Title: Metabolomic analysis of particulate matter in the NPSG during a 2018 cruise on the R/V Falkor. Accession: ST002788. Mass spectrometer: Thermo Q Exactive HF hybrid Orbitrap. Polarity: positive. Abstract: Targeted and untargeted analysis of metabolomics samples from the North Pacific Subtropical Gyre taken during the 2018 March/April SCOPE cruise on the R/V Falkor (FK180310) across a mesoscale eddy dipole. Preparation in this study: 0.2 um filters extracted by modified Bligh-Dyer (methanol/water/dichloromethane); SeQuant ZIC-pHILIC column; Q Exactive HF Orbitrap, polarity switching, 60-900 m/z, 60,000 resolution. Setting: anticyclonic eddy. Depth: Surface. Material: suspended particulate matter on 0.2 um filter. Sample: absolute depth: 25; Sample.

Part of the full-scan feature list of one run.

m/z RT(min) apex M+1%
244.984 9.69 7.3e4 -
197.096 9.69 6.8e4 -
216.972 9.69 6.1e4 -
219.005 9.69 6.0e4 -
149.060 9.69 4.6e4 -
195.049 9.71 1.0e5 -
148.043 9.71 6.8e4 -
115.557 9.71 6.3e4 -
161.096 9.71 4.7e4 -
194.078 9.71 4.5e4 -
295.191 9.71 4.2e4 -
177.091 9.71 4.0e4 -
111.069 9.72 3.0e5 -
352.980 9.72 7.1e4 -
152.036 9.72 5.1e4 -
360.202 9.72 5.0e4 -
124.038 9.74 2.5e5 -
156.077 9.74 2.4e5 -
128.954 9.74 2.3e5 -
238.988 9.74 1.3e5 -
239.985 9.74 1.3e5 -
250.129 9.74 1.0e5 -
210.076 9.74 9.5e4 -
167.071 9.74 7.2e4 -
214.107 9.74 5.4e4 -
153.033 9.74 4.7e4 -
192.102 9.74 4.1e4 -
214.144 9.74 3.9e4 -
190.108 9.75 2.1e5 -
165.051 9.75 2.1e5 -
110.072 9.75 1.9e5 -
165.064 9.75 1.4e5 -
271.008 9.75 1.2e5 -
153.055 9.75 1.2e5 -
220.118 9.75 1.1e5 -
270.012 9.75 1.1e5 -
218.139 9.75 1.0e5 -
396.970 9.75 9.8e4 -
179.054 9.75 7.1e4 -
203.092 9.75 6.2e4 -
127.087 9.75 5.1e4 -
229.107 9.75 5.0e4 -
266.160 9.75 4.8e4 -
374.218 9.75 4.7e4 -
414.981 9.75 4.6e4 -
243.016 9.75 4.2e4 -
167.143 9.75 4.0e4 -
237.987 9.77 2.9e5 -
241.019 9.77 2.8e5 -
125.096 9.77 1.9e5 -
142.002 9.77 1.9e5 -
126.022 9.77 1.8e5 -
130.047 9.77 1.2e5 -
98.995 9.77 5.4e4 -
257.102 9.77 5.2e4 -
227.330 9.77 4.4e4 -
368.097 9.77 4.4e4 -
206.102 9.78 2.1e5 -
185.081 9.78 1.3e5 -
160.013 9.78 1.3e5 -
264.144 9.78 1.2e5 -
437.997 9.78 8.4e4 -
154.123 9.78 4.5e4 -
149.060 9.78 4.5e4 -
166.083 9.78 4.3e4 -
498.951 9.78 4.2e4 -
227.091 9.80 5.0e4 -
231.123 9.80 4.5e4 -
328.978 9.80 4.2e4 -
153.102 9.80 3.9e4 -
338.217 9.80 3.9e4 -
126.035 9.81 4.7e4 -
63.064 9.83 1.7e5 -
275.071 9.83 1.3e5 -
95.049 9.83 7.8e4 -
192.069 9.83 7.5e4 -
250.111 9.83 6.2e4 -
146.092 9.84 2.9e5 -
189.076 9.84 5.5e4 -
188.092 9.84 5.1e4 -
99.056 9.86 3.6e5 -
103.087 9.86 3.6e5 -
180.999 9.86 3.2e5 -
88.076 9.86 3.2e5 -
97.076 9.86 3.2e5 -
272.970 9.86 3.1e5 -
115.087 9.86 2.9e5 -
168.066 9.86 2.9e5 -
89.071 9.86 2.9e5 -
124.076 9.86 2.9e5 -
202.180 9.86 2.8e5 -
130.086 9.86 2.8e5 -
69.045 9.86 2.6e5 -
85.077 9.86 2.2e5 -
141.970 9.86 2.2e5 -
252.144 9.86 2.2e5 -
127.087 9.86 2.1e5 -
126.066 9.86 1.7e5 -
116.107 9.86 1.5e5 -
113.071 9.86 1.5e5 -
125.071 9.86 1.4e5 -
100.087 9.86 1.3e5 -
125.107 9.86 1.2e5 -
181.170 9.86 1.2e5 -
106.087 9.86 1.2e5 -
180.102 9.86 1.1e5 -
186.113 9.86 1.1e5 -
160.097 9.86 9.5e4 -
90.092 9.86 9.3e4 -
166.086 9.86 9.0e4 -
128.082 9.86 8.5e4 -
302.196 9.86 8.0e4 -
122.072 9.86 8.0e4 -
112.051 9.86 7.9e4 -
109.076 9.86 7.7e4 -
210.160 9.86 7.6e4 -
210.113 9.86 6.8e4 -
242.139 9.86 6.8e4 -
133.101 9.86 6.7e4 -
225.207 9.86 6.5e4 -
147.117 9.86 5.9e4 -
251.128 9.86 5.8e4 -
165.114 9.86 5.6e4 -
225.123 9.86 5.5e4 -
240.986 9.86 5.5e4 -
185.026 9.87 8.7e4 -
394.244 9.87 5.7e4 -
284.988 9.87 5.5e4 -
185.154 9.87 5.2e4 -
112.084 9.87 5.1e4 -
327.180 9.87 4.5e4 -
303.119 9.89 2.9e5 -
217.107 9.89 9.7e4 -
246.134 9.89 6.4e4 -
225.149 9.89 5.2e4 -
140.067 9.89 5.1e4 -
261.133 9.89 4.9e4 -
175.112 9.89 4.3e4 -
226.107 9.89 4.1e4 -
201.039 9.90 2.0e5 -
221.023 9.90 1.6e5 -
194.118 9.90 1.5e5 -
184.170 9.90 9.6e4 -
230.139 9.90 9.0e4 -
95.048 9.90 7.4e4 -
241.155 9.90 6.7e4 -
299.149 9.90 5.2e4 -
154.123 9.90 4.9e4 -
262.165 9.92 1.7e5 -
364.233 9.92 1.2e5 -
174.113 9.92 7.9e4 -
98.097 9.92 6.8e4 -
172.097 9.92 5.6e4 -
218.102 9.92 5.2e4 -
450.270 9.92 4.1e4 -
113.060 9.93 2.3e5 -
200.042 9.93 1.7e5 -
362.217 9.93 1.6e5 -
111.044 9.93 1.4e5 -
140.021 9.93 1.4e5 -
207.073 9.93 8.3e4 -
143.067 9.93 7.6e4 -
228.123 9.93 7.2e4 -
137.060 9.93 6.5e4 -
352.197 9.93 6.3e4 -
179.143 9.93 5.0e4 -
122.105 9.93 4.7e4 -
382.244 9.95 6.6e4 -
216.005 9.95 6.6e4 -
98.069 9.95 5.3e4 -
148.073 9.95 5.2e4 -
171.065 9.96 1.3e5 -
83.038 9.96 6.2e4 -
196.133 9.96 6.2e4 -
210.072 9.98 1.6e5 -
202.108 9.98 9.1e4 -
258.134 9.98 7.0e4 -
132.077 9.98 6.6e4 -
145.050 9.98 6.3e4 -
178.123 9.98 5.3e4 -
102.055 9.98 5.3e4 -
315.180 9.98 5.1e4 -
313.164 9.98 4.9e4 -
418.243 9.98 4.9e4 -
239.139 9.99 1.8e5 -
167.107 9.99 1.7e5 -
380.228 9.99 1.5e5 -
171.076 9.99 1.3e5 -
291.069 9.99 1.2e5 -
179.997 9.99 1.0e5 -
85.029 9.99 9.3e4 -
332.083 9.99 9.1e4 -
294.191 9.99 8.3e4 -
397.972 9.99 5.1e4 -
231.123 9.99 4.9e4 -
140.082 9.99 4.9e4 -
227.212 9.99 4.7e4 -
168.044 10.01 1.8e5 -
322.186 10.01 1.4e5 -
316.212 10.01 6.5e4 -
